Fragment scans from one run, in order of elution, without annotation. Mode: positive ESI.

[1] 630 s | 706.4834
| m/z | rel. int. |
|---|---|
| 81.0318 | 1 |
| 87.0434 | 1 |
| 158.9638 | 4 |
| 175.1325 | 1 |
| 215.1460 | 1 |
| 226.9503 | 7 |
| 229.1415 | 1 |
| 244.1670 | 1 |
| 247.8346 | 1 |
| 295.8635 | 1 |
| 362.9269 | 3 |
| 365.1343 | 4 |
| 366.1373 | 1 |
| 383.2641 | 1 |
| 430.9134 | 8 |
| 431.9193 | 1 |
| 690.1297 | 1 |
| 703.8080 | 2 |
| 704.1467 | 4 |
| 704.4700 | 3 |
| 704.4922 | 3 |
| 704.7906 | 3 |
| 704.8364 | 1 |
| 704.9670 | 3 |
| 706.4830 | 100 |

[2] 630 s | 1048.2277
| m/z | rel. int. |
|---|---|
| 158.9642 | 3 |
| 226.9491 | 20 |
| 227.9614 | 2 |
| 294.9356 | 2 |
| 362.9259 | 4 |
| 430.9072 | 4 |
| 495.3297 | 3 |
| 502.9498 | 2 |
| 702.8674 | 3 |
| 737.4887 | 3 |
| 765.4833 | 3 |
| 905.4495 | 2 |
| 995.1856 | 3 |
| 1017.6967 | 2 |
| 1023.7026 | 5 |
| 1024.2107 | 8 |
| 1026.0764 | 3 |
| 1044.2297 | 2 |
| 1044.7196 | 3 |
| 1045.1837 | 2 |
| 1045.2385 | 7 |
| 1045.4646 | 2 |
| 1045.7451 | 3 |
| 1046.2330 | 4 |
| 1046.3822 | 2 |
| 1046.6049 | 3 |
| 1046.7013 | 87 |
| 1048.2250 | 100 |

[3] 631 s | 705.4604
| m/z | rel. int. |
|---|---|
| 87.0429 | 3 |
| 117.0901 | 4 |
| 158.9619 | 18 |
| 226.9504 | 60 |
| 248.1686 | 4 |
| 294.9372 | 4 |
| 302.1652 | 4 |
| 362.9223 | 13 |
| 365.1314 | 8 |
| 430.9093 | 31 |
| 431.9283 | 4 |
| 498.9039 | 11 |
| 679.4673 | 4 |
| 679.9578 | 3 |
| 703.7370 | 4 |
| 703.8120 | 6 |
| 705.4686 | 100 |

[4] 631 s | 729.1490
| m/z | rel. int. |
|---|---|
| 108.9924 | 3 |
| 158.9655 | 4 |
| 226.9501 | 10 |
| 337.1022 | 3 |
| 521.9127 | 4 |
| 589.9894 | 5 |
| 663.4388 | 3 |
| 685.4382 | 100 |
| 686.4384 | 40 |
| 687.1577 | 4 |
| 687.4340 | 9 |
| 691.4526 | 3 |
| 703.4539 | 3 |
| 705.4652 | 16 |
| 705.7977 | 36 |
| 706.1525 | 51 |
| 706.4814 | 55 |
| 706.8202 | 37 |
| 707.1609 | 16 |
| 707.4970 | 3 |
| 707.8152 | 6 |
| 708.1438 | 4 |
| 716.2271 | 4 |
| 725.4898 | 9 |
| 725.8355 | 11 |
| 726.1594 | 4 |
| 726.5923 | 5 |
| 727.4732 | 41 |

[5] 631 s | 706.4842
| m/z | rel. int. |
|---|---|
| 81.0327 | 1 |
| 87.0431 | 1 |
| 90.9753 | 1 |
| 99.0800 | 1 |
| 158.9648 | 3 |
| 175.1337 | 1 |
| 215.1527 | 1 |
| 226.9506 | 7 |
| 267.1767 | 1 |
| 294.9232 | 1 |
| 306.2050 | 1 |
| 362.9248 | 3 |
| 365.1349 | 4 |
| 389.2486 | 1 |
| 430.9118 | 7 |
| 431.9161 | 1 |
| 467.3103 | 1 |
| 563.3711 | 1 |
| 566.8889 | 2 |
| 690.4565 | 1 |
| 699.1502 | 1 |
| 702.9686 | 1 |
| 703.8062 | 1 |
| 704.1575 | 1 |
| 704.4739 | 2 |
| 704.8215 | 3 |
| 704.9695 | 2 |
| 706.4825 | 100 |

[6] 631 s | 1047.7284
| m/z | rel. int. |
|---|---|
| 117.0937 | 2 |
| 158.9616 | 5 |
| 162.0154 | 2 |
| 209.0196 | 3 |
| 226.9506 | 18 |
| 227.9541 | 2 |
| 243.9428 | 2 |
| 265.9652 | 2 |
| 298.9669 | 3 |
| 315.8541 | 2 |
| 365.1425 | 4 |
| 369.2072 | 3 |
| 371.2406 | 3 |
| 410.0458 | 3 |
| 437.1856 | 2 |
| 445.2723 | 4 |
| 457.2052 | 2 |
| 507.2166 | 2 |
| 679.4368 | 2 |
| 859.8741 | 2 |
| 994.6674 | 3 |
| 1018.1786 | 4 |
| 1023.6898 | 3 |
| 1024.1904 | 3 |
| 1024.7096 | 6 |
| 1044.1757 | 2 |
| 1044.7166 | 4 |
| 1047.7164 | 100 |

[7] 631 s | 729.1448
| m/z | rel. int. |
|---|---|
| 184.8834 | 4 |
| 226.9548 | 8 |
| 313.1919 | 4 |
| 362.9221 | 8 |
| 387.2406 | 4 |
| 429.2899 | 4 |
| 461.0784 | 5 |
| 677.4490 | 4 |
| 685.4380 | 100 |
| 686.4391 | 49 |
| 687.4459 | 14 |
| 705.4648 | 17 |
| 705.7973 | 25 |
| 706.1489 | 78 |
| 706.4818 | 58 |
| 706.8154 | 39 |
| 707.1611 | 25 |
| 707.4869 | 5 |
| 725.1345 | 6 |
| 725.4388 | 4 |
| 725.4977 | 11 |
| 725.8208 | 5 |
| 726.0263 | 5 |
| 726.1536 | 6 |
| 726.4869 | 7 |
| 726.6098 | 5 |
| 727.2804 | 7 |
| 727.4760 | 35 |

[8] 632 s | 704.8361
| m/z | rel. int. |
|---|---|
| 87.0456 | 7 |
| 117.0901 | 12 |
| 158.9632 | 27 |
| 175.1326 | 8 |
| 226.9512 | 100 |
| 233.1770 | 4 |
| 267.1729 | 6 |
| 362.9242 | 15 |
| 365.1366 | 16 |
| 366.1438 | 6 |
| 409.3419 | 4 |
| 430.9102 | 34 |
| 498.9052 | 17 |
| 566.8851 | 7 |
| 621.4202 | 6 |
| 690.4681 | 5 |

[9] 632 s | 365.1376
| m/z | rel. int. |
|---|---|
| 90.9763 | 17 |
| 115.0735 | 1 |
| 154.8873 | 1 |
| 158.9631 | 18 |
| 159.9641 | 2 |
| 161.0129 | 1 |
| 162.9975 | 1 |
| 195.0494 | 1 |
| 201.9428 | 1 |
| 207.0759 | 1 |
| 226.9500 | 21 |
| 227.9555 | 1 |
| 227.9844 | 1 |
| 230.9716 | 1 |
| 235.9306 | 1 |
| 242.8497 | 1 |
| 243.0965 | 2 |
| 295.1722 | 1 |
| 298.9691 | 2 |
| 363.1755 | 1 |
| 363.2416 | 2 |
| 365.1346 | 100 |

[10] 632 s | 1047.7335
| m/z | rel. int. |
|---|---|
| 158.9630 | 3 |
| 200.9539 | 2 |
| 226.9493 | 16 |
| 243.9402 | 2 |
| 298.9717 | 4 |
| 309.0626 | 2 |
| 363.9330 | 5 |
| 498.9000 | 3 |
| 566.8880 | 2 |
| 803.2104 | 3 |
| 1015.7254 | 2 |
| 1017.6723 | 2 |
| 1018.6868 | 3 |
| 1019.1815 | 2 |
| 1023.7104 | 3 |
| 1024.2137 | 2 |
| 1024.7147 | 2 |
| 1025.1782 | 2 |
| 1025.2084 | 3 |
| 1033.3027 | 2 |
| 1036.6725 | 2 |
| 1044.2354 | 4 |
| 1044.7225 | 3 |
| 1044.9779 | 3 |
| 1045.2390 | 3 |
| 1045.6958 | 4 |
| 1045.7391 | 3 |
| 1047.7246 | 100 |

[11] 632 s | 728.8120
| m/z | rel. int. |
|---|---|
| 158.9633 | 7 |
| 226.9500 | 17 |
| 320.8661 | 8 |
| 337.1050 | 5 |
| 362.9278 | 5 |
| 590.9465 | 5 |
| 681.4658 | 6 |
| 685.4333 | 100 |
| 686.4396 | 73 |
| 687.4456 | 17 |
| 703.4538 | 9 |
| 705.4707 | 6 |
| 705.8043 | 12 |
| 706.1464 | 68 |
| 706.2524 | 5 |
| 706.4839 | 66 |
| 706.8182 | 44 |
| 707.1485 | 25 |
| 707.4769 | 8 |
| 707.8325 | 5 |
| 724.8310 | 8 |
| 725.1425 | 17 |
| 725.2334 | 7 |
| 725.2706 | 5 |
| 725.4855 | 20 |
| 725.8212 | 8 |
| 726.1678 | 11 |
| 727.1683 | 6 |

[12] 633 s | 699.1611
| m/z | rel. int. |
|---|---|
| 90.9758 | 13 |
| 117.0869 | 15 |
| 158.9632 | 69 |
| 200.1271 | 8 |
| 218.9180 | 8 |
| 226.9520 | 100 |
| 257.1626 | 8 |
| 273.1874 | 13 |
| 287.2002 | 8 |
| 294.9349 | 10 |
| 311.3000 | 9 |
| 362.9360 | 25 |
| 380.2180 | 7 |
| 429.2744 | 14 |
| 430.9164 | 50 |
| 496.3338 | 8 |
| 496.8436 | 10 |
| 498.9055 | 27 |
| 505.3259 | 8 |
| 566.8763 | 12 |
| 669.4492 | 10 |
| 680.4565 | 19 |
| 695.4786 | 11 |
| 695.7313 | 11 |
| 696.1256 | 8 |
| 696.4783 | 11 |
| 696.6382 | 13 |
| 696.9743 | 10 |

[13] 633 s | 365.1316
| m/z | rel. int. |
|---|---|
| 80.9452 | 1 |
| 90.9759 | 16 |
| 91.9827 | 1 |
| 97.0999 | 1 |
| 158.9636 | 12 |
| 159.9538 | 1 |
| 160.0364 | 1 |
| 160.9713 | 1 |
| 162.9938 | 1 |
| 184.1704 | 1 |
| 184.8866 | 1 |
| 198.9160 | 1 |
| 198.9777 | 1 |
| 209.9540 | 1 |
| 226.8959 | 1 |
| 226.9499 | 19 |
| 227.9408 | 1 |
| 244.0996 | 1 |
| 298.9684 | 1 |
| 322.9699 | 1 |
| 361.9669 | 1 |
| 363.1529 | 1 |
| 363.2449 | 1 |
| 363.2809 | 1 |
| 365.1343 | 100 |

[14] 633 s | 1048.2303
| m/z | rel. int. |
|---|---|
| 129.9896 | 3 |
| 158.9667 | 4 |
| 204.9790 | 3 |
| 216.9204 | 8 |
| 226.9500 | 14 |
| 245.1663 | 3 |
| 265.9554 | 5 |
| 288.1142 | 4 |
| 362.9261 | 10 |
| 401.9368 | 3 |
| 420.8898 | 3 |
| 430.9091 | 6 |
| 431.9120 | 4 |
| 771.8143 | 3 |
| 952.5210 | 3 |
| 1014.4923 | 3 |
| 1017.6633 | 3 |
| 1018.1612 | 3 |
| 1018.7272 | 3 |
| 1024.2014 | 6 |
| 1025.2194 | 3 |
| 1026.2209 | 3 |
| 1045.2291 | 6 |
| 1045.7463 | 5 |
| 1046.3607 | 3 |
| 1046.5305 | 4 |
| 1046.7037 | 56 |
| 1048.2231 | 100 |

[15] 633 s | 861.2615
| m/z | rel. int. |
|---|---|
| 115.0768 | 4 |
| 117.0883 | 3 |
| 158.9666 | 5 |
| 216.9235 | 5 |
| 218.9218 | 4 |
| 226.9510 | 13 |
| 227.9540 | 5 |
| 295.9257 | 3 |
| 298.9660 | 4 |
| 389.2839 | 4 |
| 430.9154 | 6 |
| 496.2863 | 3 |
| 525.3594 | 3 |
| 556.8636 | 4 |
| 611.4170 | 3 |
| 626.8747 | 3 |
| 706.4878 | 3 |
| 795.5353 | 3 |
| 796.3799 | 3 |
| 802.9006 | 9 |
| 803.2189 | 4 |
| 803.5601 | 11 |
| 803.8757 | 4 |
| 858.5873 | 4 |
| 859.0803 | 3 |
| 859.2811 | 5 |
| 859.6028 | 6 |
| 861.2676 | 100 |

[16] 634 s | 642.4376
| m/z | rel. int. |
|---|---|
| 90.9775 | 22 |
| 101.0756 | 5 |
| 134.9989 | 5 |
| 158.9593 | 10 |
| 162.9969 | 9 |
| 226.9491 | 25 |
| 243.9435 | 5 |
| 247.1600 | 5 |
| 261.0794 | 7 |
| 283.2584 | 12 |
| 283.2823 | 9 |
| 312.2861 | 5 |
| 337.1161 | 9 |
| 369.0939 | 6 |
| 430.9246 | 7 |
| 437.1933 | 8 |
| 507.0620 | 6 |
| 511.3470 | 7 |
| 519.7068 | 6 |
| 588.8931 | 7 |
| 608.4498 | 13 |
| 639.4015 | 8 |
| 639.4331 | 12 |
| 639.6106 | 12 |
| 640.0639 | 6 |
| 640.4114 | 100 |
| 640.9193 | 39 |
| 642.4465 | 22 |

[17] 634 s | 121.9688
| m/z | rel. int. |
|---|---|
| 81.2101 | 4 |
| 121.9660 | 100 |

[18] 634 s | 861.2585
| m/z | rel. int. |
|---|---|
| 226.9525 | 15 |
| 252.8754 | 3 |
| 317.9215 | 4 |
| 342.9235 | 4 |
| 349.2496 | 3 |
| 362.9177 | 3 |
| 420.8789 | 3 |
| 430.9122 | 5 |
| 467.3159 | 3 |
| 486.0010 | 3 |
| 576.4551 | 3 |
| 583.3878 | 5 |
| 641.9387 | 4 |
| 802.8755 | 6 |
| 803.2203 | 11 |
| 803.5663 | 6 |
| 806.4074 | 3 |
| 822.0851 | 4 |
| 829.0645 | 3 |
| 836.5525 | 4 |
| 842.5645 | 4 |
| 858.0649 | 3 |
| 858.5984 | 5 |
| 858.6871 | 4 |
| 859.0962 | 5 |
| 859.2740 | 4 |
| 859.6097 | 8 |
| 861.2661 | 100 |

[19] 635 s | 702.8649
| m/z | rel. int. |
|---|---|
| 87.0423 | 8 |
| 117.0899 | 9 |
| 158.9613 | 32 |
| 186.1225 | 11 |
| 226.9517 | 100 |
| 247.8272 | 9 |
| 286.8619 | 7 |
| 294.9374 | 10 |
| 306.2057 | 6 |
| 325.2218 | 8 |
| 362.9274 | 41 |
| 365.1382 | 10 |
| 430.9128 | 91 |
| 431.9161 | 18 |
| 432.9241 | 7 |
| 467.8124 | 7 |
| 498.9021 | 24 |
| 498.9535 | 6 |
| 525.3629 | 7 |
| 566.8931 | 24 |
| 634.8685 | 10 |
| 698.9550 | 16 |
| 699.4539 | 16 |
| 699.9725 | 9 |
| 700.4672 | 15 |

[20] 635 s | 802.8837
| m/z | rel. int. |
|---|---|
| 157.1279 | 1 |
| 158.9624 | 3 |
| 216.9339 | 2 |
| 226.9499 | 13 |
| 302.2135 | 1 |
| 362.9365 | 3 |
| 368.0741 | 1 |
| 430.9096 | 3 |
| 447.2953 | 3 |
| 498.9000 | 3 |
| 525.3560 | 2 |
| 583.8906 | 2 |
| 671.4633 | 2 |
| 748.9570 | 2 |
| 760.8315 | 2 |
| 777.5347 | 1 |
| 783.1910 | 1 |
| 795.5443 | 2 |
| 797.9379 | 1 |
| 798.0371 | 1 |
| 800.5273 | 2 |
| 801.2438 | 4 |
| 802.8880 | 100 |

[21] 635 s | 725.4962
| m/z | rel. int. |
|---|---|
| 87.0426 | 4 |
| 197.2526 | 4 |
| 226.9500 | 16 |
| 243.9463 | 4 |
| 245.1548 | 3 |
| 663.4634 | 4 |
| 683.8085 | 3 |
| 685.3427 | 7 |
| 685.4401 | 100 |
| 686.3105 | 3 |
| 686.4401 | 32 |
| 687.4421 | 10 |
| 696.1716 | 4 |
| 703.4526 | 5 |
| 705.4778 | 3 |
| 706.1545 | 57 |
| 706.4872 | 49 |
| 706.7134 | 4 |
| 706.8168 | 31 |
| 707.1526 | 7 |
| 709.4777 | 10 |
| 721.5126 | 4 |
| 722.5071 | 7 |
| 723.1666 | 6 |
| 723.4789 | 4 |
| 723.5452 | 5 |
| 725.4944 | 39 |

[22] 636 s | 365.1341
| m/z | rel. int. |
|---|---|
| 90.9765 | 10 |
| 91.0328 | 1 |
| 123.0395 | 1 |
| 158.9631 | 16 |
| 159.9680 | 1 |
| 162.9972 | 2 |
| 182.8903 | 1 |
| 225.2511 | 1 |
| 226.9514 | 22 |
| 227.0006 | 1 |
| 227.9556 | 1 |
| 243.1026 | 1 |
| 298.9716 | 1 |
| 344.9516 | 1 |
| 363.1815 | 1 |
| 363.2522 | 1 |
| 363.3088 | 1 |
| 365.1363 | 100 |

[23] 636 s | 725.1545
| m/z | rel. int. |
|---|---|
| 132.9837 | 5 |
| 216.9727 | 5 |
| 226.9498 | 14 |
| 365.1353 | 9 |
| 479.3156 | 5 |
| 642.8188 | 6 |
| 659.4460 | 6 |
| 680.9629 | 5 |
| 685.4409 | 100 |
| 686.4359 | 49 |
| 687.4402 | 7 |
| 705.1680 | 8 |
| 705.8104 | 13 |
| 706.0833 | 7 |
| 706.1500 | 39 |
| 706.4871 | 63 |
| 706.8176 | 34 |
| 707.1445 | 6 |
| 710.1519 | 6 |
| 721.5153 | 8 |
| 722.4905 | 7 |
| 722.5298 | 6 |
| 722.8241 | 6 |
| 722.9380 | 6 |
| 723.1802 | 6 |
| 723.5294 | 5 |
| 723.6191 | 5 |
| 725.1484 | 27 |

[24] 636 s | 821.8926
| m/z | rel. int. |
|---|---|
| 87.0438 | 15 |
| 90.9809 | 10 |
| 158.9648 | 10 |
| 200.9490 | 12 |
| 226.9527 | 38 |
| 257.8305 | 9 |
| 379.9075 | 10 |
| 421.3896 | 9 |
| 481.0769 | 14 |
| 549.0225 | 9 |
| 592.9458 | 9 |
| 685.4491 | 18 |
| 764.0148 | 10 |
| 785.5154 | 10 |
| 786.0111 | 16 |
| 786.5138 | 9 |
| 802.5392 | 10 |
| 802.8901 | 100 |
| 803.2244 | 94 |
| 803.5638 | 78 |
| 803.8979 | 32 |
| 804.2285 | 25 |
| 806.5508 | 10 |
| 819.5854 | 20 |
| 819.6757 | 17 |
| 819.8901 | 9 |
| 820.2243 | 12 |
| 821.8824 | 93 |

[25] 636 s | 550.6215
| m/z | rel. int. |
|---|---|
| 85.9980 | 1 |
| 90.9767 | 2 |
| 133.1402 | 1 |
| 140.0678 | 1 |
| 150.1350 | 1 |
| 151.1293 | 2 |
| 204.0712 | 1 |
| 226.9477 | 2 |
| 243.8835 | 3 |
| 243.9462 | 2 |
| 254.9913 | 2 |
| 267.2658 | 1 |
| 296.3313 | 2 |
| 298.2867 | 1 |
| 298.3458 | 12 |
| 299.3565 | 3 |
| 332.0836 | 1 |
| 337.1105 | 1 |
| 388.3466 | 1 |
| 418.9653 | 1 |
| 433.0345 | 1 |
| 442.1172 | 1 |
| 503.2905 | 1 |
| 529.7757 | 1 |
| 540.7434 | 2 |
| 547.3213 | 2 |
| 548.3448 | 1 |
| 550.6295 | 100 |

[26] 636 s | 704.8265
| m/z | rel. int. |
|---|---|
| 81.0295 | 6 |
| 87.0446 | 6 |
| 90.9768 | 9 |
| 117.0903 | 6 |
| 158.9627 | 24 |
| 186.1244 | 11 |
| 226.9513 | 100 |
| 294.9379 | 8 |
| 298.9668 | 7 |
| 362.8848 | 6 |
| 362.9233 | 31 |
| 365.1353 | 23 |
| 402.9384 | 7 |
| 430.9145 | 74 |
| 432.9243 | 6 |
| 438.7914 | 6 |
| 498.8991 | 20 |
| 566.8865 | 24 |
| 634.8792 | 7 |
| 679.4590 | 10 |
| 690.4557 | 10 |
| 699.5649 | 6 |

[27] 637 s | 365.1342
| m/z | rel. int. |
|---|---|
| 90.9765 | 15 |
| 105.0326 | 1 |
| 129.9878 | 2 |
| 158.9061 | 1 |
| 158.9632 | 17 |
| 159.9648 | 1 |
| 162.9932 | 1 |
| 213.8764 | 1 |
| 226.9501 | 25 |
| 227.9309 | 1 |
| 296.9899 | 1 |
| 298.9810 | 1 |
| 321.9259 | 1 |
| 337.0955 | 1 |
| 362.2151 | 1 |
| 363.1476 | 1 |
| 363.1819 | 1 |
| 363.2651 | 1 |
| 365.1360 | 100 |

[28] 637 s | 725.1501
| m/z | rel. int. |
|---|---|
| 158.9653 | 13 |
| 226.9496 | 20 |
| 298.6771 | 6 |
| 303.1659 | 5 |
| 337.0732 | 5 |
| 337.1060 | 6 |
| 420.8869 | 8 |
| 439.2038 | 6 |
| 558.8626 | 6 |
| 585.7175 | 5 |
| 683.3466 | 5 |
| 685.4395 | 100 |
| 686.4391 | 66 |
| 687.3899 | 5 |
| 687.4462 | 15 |
| 705.4575 | 16 |
| 706.1466 | 13 |
| 706.4803 | 34 |
| 706.8186 | 21 |
| 707.1408 | 7 |
| 707.1756 | 8 |
| 719.2099 | 5 |
| 722.5065 | 5 |
| 722.6024 | 6 |
| 722.7528 | 7 |
| 723.0189 | 5 |
| 725.1502 | 90 |

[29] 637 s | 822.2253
| m/z | rel. int. |
|---|---|
| 135.0036 | 6 |
| 158.9585 | 10 |
| 181.0837 | 5 |
| 200.9536 | 5 |
| 226.9508 | 15 |
| 247.9777 | 6 |
| 294.9433 | 6 |
| 313.0031 | 5 |
| 331.9587 | 7 |
| 394.7538 | 5 |
| 632.4241 | 5 |
| 744.8478 | 6 |
| 785.5208 | 8 |
| 786.0078 | 5 |
| 802.8889 | 59 |
| 803.2194 | 66 |
| 803.4164 | 6 |
| 803.5591 | 43 |
| 803.6422 | 5 |
| 803.8918 | 19 |
| 804.2323 | 5 |
| 806.2570 | 5 |
| 807.1365 | 6 |
| 819.5946 | 5 |
| 819.8804 | 6 |
| 820.2526 | 12 |
| 820.5617 | 18 |
| 822.2291 | 100 |

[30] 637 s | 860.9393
| m/z | rel. int. |
|---|---|
| 81.0319 | 4 |
| 192.1546 | 4 |
| 226.9263 | 8 |
| 226.9535 | 25 |
| 265.0877 | 4 |
| 321.9441 | 4 |
| 352.8911 | 7 |
| 437.1831 | 4 |
| 561.3573 | 4 |
| 581.4249 | 5 |
| 624.8464 | 5 |
| 778.6564 | 4 |
| 801.8621 | 4 |
| 802.8798 | 4 |
| 803.2209 | 8 |
| 803.5642 | 13 |
| 803.8660 | 6 |
| 806.6579 | 4 |
| 812.2949 | 5 |
| 833.9304 | 5 |
| 834.5465 | 4 |
| 836.5610 | 4 |
| 841.5137 | 4 |
| 841.8676 | 4 |
| 846.5221 | 4 |
| 856.9011 | 5 |
| 859.0971 | 6 |
| 860.9305 | 100 |

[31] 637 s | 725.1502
| m/z | rel. int. |
|---|---|
| 90.9770 | 3 |
| 158.9594 | 4 |
| 200.9576 | 3 |
| 216.9216 | 3 |
| 226.9514 | 18 |
| 276.8806 | 3 |
| 316.7187 | 3 |
| 592.6252 | 3 |
| 685.4355 | 86 |
| 686.4428 | 26 |
| 687.4474 | 7 |
| 704.4803 | 4 |
| 706.0929 | 4 |
| 706.1528 | 18 |
| 706.4871 | 39 |
| 706.8224 | 29 |
| 707.1477 | 9 |
| 707.5027 | 6 |
| 709.6493 | 3 |
| 710.3519 | 3 |
| 721.4766 | 5 |
| 722.5122 | 7 |
| 723.1174 | 3 |
| 723.2929 | 4 |
| 723.4734 | 5 |
| 723.5154 | 6 |
| 723.5983 | 4 |
| 725.1550 | 100 |

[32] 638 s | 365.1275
| m/z | rel. int. |
|---|---|
| 90.9767 | 91 |
| 122.0962 | 5 |
| 129.9853 | 2 |
| 135.0017 | 3 |
| 158.9635 | 88 |
| 159.9664 | 3 |
| 161.0177 | 3 |
| 162.9937 | 9 |
| 163.0744 | 3 |
| 198.9230 | 3 |
| 222.0493 | 3 |
| 226.9517 | 100 |
| 227.0565 | 3 |
| 227.9562 | 5 |
| 228.9568 | 3 |
| 229.0050 | 3 |
| 229.8283 | 3 |
| 231.0228 | 3 |
| 243.1014 | 6 |
| 252.8785 | 3 |
| 268.0625 | 3 |
| 279.1333 | 3 |
| 293.1284 | 2 |
| 298.9771 | 5 |
| 321.9905 | 3 |
| 322.1060 | 2 |
| 362.2360 | 2 |
| 363.2320 | 7 |

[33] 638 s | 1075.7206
| m/z | rel. int. |
|---|---|
| 132.9891 | 8 |
| 161.0161 | 7 |
| 187.1280 | 6 |
| 226.9515 | 60 |
| 270.9807 | 6 |
| 294.9797 | 7 |
| 337.1066 | 10 |
| 362.9284 | 27 |
| 379.9248 | 6 |
| 430.9103 | 14 |
| 437.1852 | 7 |
| 472.8855 | 7 |
| 618.9114 | 7 |
| 634.8732 | 11 |
| 647.9979 | 8 |
| 702.8774 | 9 |
| 758.9875 | 7 |
| 770.8404 | 11 |
| 838.8569 | 8 |
| 878.8837 | 8 |
| 986.8168 | 7 |
| 1048.2084 | 13 |
| 1053.2343 | 14 |
| 1068.4210 | 7 |
| 1069.7131 | 7 |
| 1073.7623 | 10 |
| 1073.8309 | 9 |
| 1075.7238 | 100 |

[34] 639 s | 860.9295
| m/z | rel. int. |
|---|---|
| 200.9555 | 7 |
| 207.1306 | 5 |
| 216.9205 | 6 |
| 226.9508 | 28 |
| 364.2458 | 6 |
| 430.9085 | 11 |
| 496.3279 | 8 |
| 547.4176 | 7 |
| 588.5706 | 5 |
| 706.5013 | 5 |
| 735.4836 | 5 |
| 789.8163 | 7 |
| 790.9855 | 6 |
| 803.5633 | 9 |
| 803.8928 | 8 |
| 804.0583 | 6 |
| 816.6489 | 5 |
| 839.9911 | 5 |
| 842.0522 | 7 |
| 842.5526 | 7 |
| 848.1024 | 6 |
| 855.4493 | 6 |
| 856.5897 | 6 |
| 857.6513 | 5 |
| 858.5670 | 5 |
| 858.6555 | 6 |
| 859.1122 | 8 |
| 860.9305 | 100 |

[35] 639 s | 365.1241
| m/z | rel. int. |
|---|---|
| 82.0253 | 3 |
| 90.9761 | 66 |
| 158.9619 | 44 |
| 160.9632 | 4 |
| 176.9723 | 3 |
| 192.1804 | 2 |
| 225.1101 | 4 |
| 226.9499 | 100 |
| 227.9586 | 4 |
| 228.9368 | 2 |
| 243.0976 | 3 |
| 267.9706 | 2 |
| 295.1162 | 2 |
| 297.9745 | 2 |
| 298.9676 | 4 |
| 323.0917 | 3 |
| 324.9846 | 3 |
| 363.2174 | 3 |
| 363.2421 | 5 |

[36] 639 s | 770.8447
| m/z | rel. int. |
|---|---|
| 158.9638 | 27 |
| 173.1703 | 4 |
| 226.9501 | 100 |
| 227.9510 | 4 |
| 294.9331 | 3 |
| 298.9744 | 4 |
| 362.9307 | 6 |
| 430.9142 | 14 |
| 431.9214 | 3 |
| 498.8989 | 13 |
| 499.8940 | 4 |
| 533.6884 | 4 |
| 566.8911 | 15 |
| 634.8803 | 8 |
| 702.8577 | 5 |
| 706.5084 | 4 |
| 725.8206 | 4 |
| 727.4859 | 3 |
| 744.5020 | 6 |
| 752.4890 | 3 |
| 767.6407 | 4 |
| 767.6970 | 4 |
| 767.7670 | 4 |
| 768.0251 | 3 |
| 768.4864 | 3 |
| 768.5469 | 3 |
| 768.8651 | 3 |
| 769.3444 | 5 |

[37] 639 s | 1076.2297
| m/z | rel. int. |
|---|---|
| 158.9667 | 7 |
| 174.9474 | 5 |
| 200.9506 | 4 |
| 226.9513 | 42 |
| 324.9001 | 4 |
| 362.9205 | 9 |
| 365.1392 | 4 |
| 385.1588 | 4 |
| 430.9150 | 10 |
| 498.8966 | 9 |
| 566.8929 | 4 |
| 634.8777 | 6 |
| 641.8435 | 4 |
| 770.8463 | 11 |
| 803.5563 | 4 |
| 838.8130 | 4 |
| 838.8575 | 4 |
| 895.6339 | 4 |
| 906.8311 | 6 |
| 915.8220 | 4 |
| 941.8427 | 3 |
| 974.8455 | 4 |
| 1047.7916 | 4 |
| 1048.2480 | 4 |
| 1048.7361 | 7 |
| 1073.7550 | 15 |
| 1074.2562 | 5 |
| 1076.2280 | 100 |

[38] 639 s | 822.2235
| m/z | rel. int. |
|---|---|
| 226.9512 | 21 |
| 268.9492 | 6 |
| 277.1178 | 6 |
| 308.0072 | 5 |
| 352.8956 | 7 |
| 362.9265 | 7 |
| 430.9100 | 5 |
| 447.9059 | 12 |
| 685.4381 | 7 |
| 785.5056 | 12 |
| 786.5231 | 9 |
| 788.0386 | 8 |
| 792.1618 | 7 |
| 800.6813 | 5 |
| 802.8836 | 29 |
| 803.1648 | 10 |
| 803.2240 | 58 |
| 803.3824 | 10 |
| 803.5564 | 38 |
| 803.6998 | 6 |
| 803.8903 | 31 |
| 804.2143 | 5 |
| 804.5582 | 6 |
| 818.5562 | 5 |
| 820.2371 | 15 |
| 820.4748 | 7 |
| 820.5621 | 15 |
| 822.2227 | 100 |

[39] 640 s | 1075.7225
| m/z | rel. int. |
|---|---|
| 81.0336 | 5 |
| 132.9886 | 6 |
| 158.9659 | 5 |
| 175.0309 | 4 |
| 226.9529 | 39 |
| 298.9749 | 4 |
| 352.9078 | 3 |
| 362.9284 | 11 |
| 429.2839 | 5 |
| 430.9119 | 12 |
| 498.9087 | 12 |
| 501.9825 | 4 |
| 566.9059 | 6 |
| 770.8146 | 5 |
| 770.8677 | 8 |
| 800.8802 | 4 |
| 838.8183 | 4 |
| 873.1339 | 4 |
| 879.9483 | 4 |
| 906.8225 | 4 |
| 929.8933 | 4 |
| 959.6476 | 4 |
| 1048.2124 | 5 |
| 1052.7107 | 6 |
| 1069.1818 | 4 |
| 1073.7471 | 17 |
| 1073.8029 | 5 |
| 1075.7245 | 100 |

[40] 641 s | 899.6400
| m/z | rel. int. |
|---|---|
| 101.0729 | 14 |
| 158.9650 | 33 |
| 203.0551 | 10 |
| 216.9205 | 10 |
| 226.9532 | 55 |
| 267.0660 | 10 |
| 329.2386 | 11 |
| 352.8959 | 10 |
| 362.9394 | 13 |
| 422.2563 | 10 |
| 447.9113 | 9 |
| 515.9220 | 10 |
| 559.5221 | 26 |
| 561.5366 | 11 |
| 566.8934 | 17 |
| 583.8879 | 10 |
| 584.4415 | 14 |
| 587.5527 | 24 |
| 588.5790 | 10 |
| 797.5845 | 9 |
| 879.6020 | 10 |
| 880.0708 | 11 |
| 880.2596 | 10 |
| 880.5961 | 20 |
| 895.7864 | 11 |
| 897.4337 | 10 |
| 897.7343 | 10 |
| 899.6301 | 100 |

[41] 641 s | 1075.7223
| m/z | rel. int. |
|---|---|
| 158.9633 | 10 |
| 181.1120 | 4 |
| 226.9498 | 32 |
| 227.9523 | 4 |
| 294.9472 | 5 |
| 362.9234 | 17 |
| 365.1409 | 4 |
| 430.9121 | 20 |
| 498.9041 | 6 |
| 506.9084 | 4 |
| 531.3207 | 4 |
| 538.3492 | 4 |
| 566.8974 | 7 |
| 634.8695 | 4 |
| 668.8602 | 4 |
| 676.8759 | 4 |
| 685.4493 | 4 |
| 702.8681 | 5 |
| 770.8473 | 8 |
| 830.5877 | 5 |
| 838.8492 | 6 |
| 1047.1833 | 6 |
| 1047.7709 | 7 |
| 1052.7156 | 14 |
| 1053.2169 | 9 |
| 1053.7211 | 9 |
| 1073.7577 | 15 |
| 1075.7328 | 100 |

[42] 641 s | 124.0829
| m/z | rel. int. |
|---|---|
| 83.0594 | 100 |
| 95.0729 | 70 |
| 100.9492 | 56 |
| 110.0588 | 42 |

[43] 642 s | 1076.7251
| m/z | rel. int. |
|---|---|
| 158.9629 | 6 |
| 200.9517 | 4 |
| 216.9192 | 4 |
| 226.9528 | 24 |
| 265.9651 | 4 |
| 298.9653 | 4 |
| 337.1055 | 4 |
| 362.9255 | 17 |
| 430.9063 | 8 |
| 447.9023 | 5 |
| 619.0080 | 3 |
| 634.8744 | 7 |
| 702.8693 | 11 |
| 705.4600 | 6 |
| 770.8420 | 8 |
| 771.8484 | 6 |
| 788.2132 | 4 |
| 906.8236 | 5 |
| 907.8289 | 4 |
| 1052.7206 | 6 |
| 1053.2578 | 8 |
| 1073.2522 | 7 |
| 1073.7568 | 7 |
| 1074.2504 | 7 |
| 1074.7659 | 6 |
| 1075.1479 | 4 |
| 1075.2058 | 4 |
| 1076.7288 | 100 |

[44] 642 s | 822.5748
| m/z | rel. int. |
|---|---|
| 157.1219 | 6 |
| 216.9150 | 6 |
| 226.9538 | 36 |
| 362.9189 | 9 |
| 447.2997 | 7 |
| 583.8652 | 7 |
| 768.5261 | 6 |
| 773.9218 | 6 |
| 786.0200 | 10 |
| 790.8605 | 6 |
| 797.5422 | 7 |
| 801.0435 | 7 |
| 802.8254 | 8 |
| 802.8834 | 27 |
| 803.2236 | 80 |
| 803.4840 | 16 |
| 803.5579 | 20 |
| 803.8848 | 17 |
| 804.2220 | 9 |
| 806.5352 | 6 |
| 814.1146 | 6 |
| 820.0490 | 6 |
| 820.2510 | 7 |
| 820.5660 | 31 |
| 820.8932 | 12 |
| 820.9368 | 10 |
| 821.0560 | 15 |
| 822.5723 | 100 |

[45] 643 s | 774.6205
| m/z | rel. int. |
|---|---|
| 90.9737 | 4 |
| 158.9659 | 22 |
| 226.9516 | 100 |
| 279.1843 | 4 |
| 294.9347 | 7 |
| 298.9756 | 5 |
| 362.9265 | 24 |
| 429.9481 | 4 |
| 430.9111 | 35 |
| 498.9025 | 34 |
| 499.9133 | 4 |
| 502.9356 | 6 |
| 566.8302 | 4 |
| 566.8857 | 17 |
| 567.8873 | 6 |
| 634.8284 | 4 |
| 706.5604 | 6 |
| 706.6354 | 69 |
| 707.6418 | 34 |
| 708.6343 | 10 |
| 709.6475 | 5 |
| 725.4888 | 5 |
| 770.8494 | 4 |
| 770.9987 | 4 |
| 772.3376 | 5 |
| 772.4554 | 4 |
| 772.7671 | 8 |
| 773.0249 | 5 |

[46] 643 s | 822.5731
| m/z | rel. int. |
|---|---|
| 90.9760 | 5 |
| 158.9605 | 4 |
| 226.9517 | 16 |
| 362.9212 | 6 |
| 373.2460 | 4 |
| 430.9099 | 7 |
| 496.3002 | 4 |
| 525.3749 | 4 |
| 646.8900 | 4 |
| 757.4780 | 4 |
| 763.5414 | 5 |
| 791.5304 | 5 |
| 798.0571 | 5 |
| 802.8938 | 38 |
| 803.2151 | 46 |
| 803.5594 | 44 |
| 803.8950 | 5 |
| 804.2460 | 5 |
| 804.5994 | 4 |
| 806.2184 | 5 |
| 817.0147 | 4 |
| 818.8898 | 5 |
| 820.2443 | 6 |
| 820.5469 | 17 |
| 820.7265 | 4 |
| 820.9315 | 6 |
| 821.0634 | 9 |
| 822.5647 | 100 |

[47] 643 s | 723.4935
| m/z | rel. int. |
|---|---|
| 87.0434 | 14 |
| 226.9487 | 16 |
| 430.9129 | 16 |
| 524.8218 | 9 |
| 654.2014 | 9 |
| 671.4597 | 9 |
| 685.4388 | 100 |
| 686.4428 | 47 |
| 687.4411 | 13 |
| 705.4700 | 10 |
| 706.1509 | 17 |
| 706.4804 | 8 |
| 709.8262 | 17 |
| 721.2781 | 9 |
| 721.4689 | 15 |
| 721.5145 | 23 |
| 721.6259 | 10 |

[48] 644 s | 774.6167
| m/z | rel. int. |
|---|---|
| 90.9750 | 6 |
| 120.9868 | 7 |
| 133.0847 | 6 |
| 158.9648 | 35 |
| 226.9505 | 100 |
| 252.8776 | 6 |
| 298.9722 | 13 |
| 362.9277 | 64 |
| 401.9336 | 7 |
| 430.9141 | 45 |
| 431.9123 | 7 |
| 498.8643 | 7 |
| 498.9116 | 22 |
| 499.8998 | 10 |
| 566.8916 | 12 |
| 573.1595 | 8 |
| 634.8724 | 15 |
| 702.8763 | 8 |
| 706.6331 | 94 |
| 707.6359 | 57 |
| 708.6352 | 6 |
| 725.8346 | 8 |
| 726.1425 | 6 |
| 758.4952 | 6 |
| 771.5282 | 6 |
| 772.7837 | 8 |
| 773.0277 | 8 |
| 774.6182 | 15 |

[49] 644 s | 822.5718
| m/z | rel. int. |
|---|---|
| 139.0773 | 9 |
| 148.9811 | 5 |
| 158.9646 | 15 |
| 226.9502 | 23 |
| 397.1889 | 5 |
| 539.3734 | 6 |
| 589.2390 | 6 |
| 685.4349 | 8 |
| 686.4680 | 5 |
| 707.4836 | 6 |
| 787.8911 | 5 |
| 798.5348 | 8 |
| 802.8847 | 21 |
| 803.2155 | 16 |
| 803.5500 | 34 |
| 803.8369 | 5 |
| 803.8885 | 9 |
| 806.8920 | 6 |
| 816.9072 | 6 |
| 819.9067 | 6 |
| 820.3257 | 6 |
| 820.5660 | 9 |
| 820.7979 | 8 |
| 820.8640 | 8 |
| 820.8978 | 10 |
| 820.9504 | 5 |
| 821.0384 | 10 |
| 822.5636 | 100 |

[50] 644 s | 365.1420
| m/z | rel. int. |
|---|---|
| 90.9766 | 99 |
| 92.9836 | 5 |
| 105.0356 | 4 |
| 116.9088 | 5 |
| 129.9902 | 6 |
| 158.9628 | 100 |
| 159.9647 | 8 |
| 161.0173 | 8 |
| 161.1637 | 3 |
| 162.9942 | 7 |
| 184.8913 | 3 |
| 224.7926 | 3 |
| 226.9509 | 82 |
| 227.9513 | 11 |
| 228.9558 | 4 |
| 228.9978 | 3 |
| 229.0762 | 2 |
| 230.9853 | 3 |
| 243.0917 | 6 |
| 249.9754 | 4 |
| 254.8714 | 4 |
| 268.1289 | 4 |
| 307.2320 | 3 |
| 321.1663 | 3 |
| 336.1038 | 3 |
| 362.9778 | 3 |
| 363.1537 | 10 |
| 363.2215 | 4 |

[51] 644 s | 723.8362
| m/z | rel. int. |
|---|---|
| 87.0426 | 19 |
| 117.0917 | 10 |
| 226.9500 | 31 |
| 252.8799 | 10 |
| 685.3724 | 11 |
| 685.4319 | 100 |
| 686.4380 | 43 |
| 687.4398 | 12 |
| 706.1412 | 13 |
| 706.4796 | 20 |
| 706.8227 | 13 |
| 710.1414 | 15 |
| 721.4654 | 11 |
| 721.5138 | 34 |
| 721.8868 | 10 |

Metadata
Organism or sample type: Homo sapiens
MS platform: maXis
Material: feces
Project: Danone fermentation study
Tags: fecal, fermentation, fermented foods
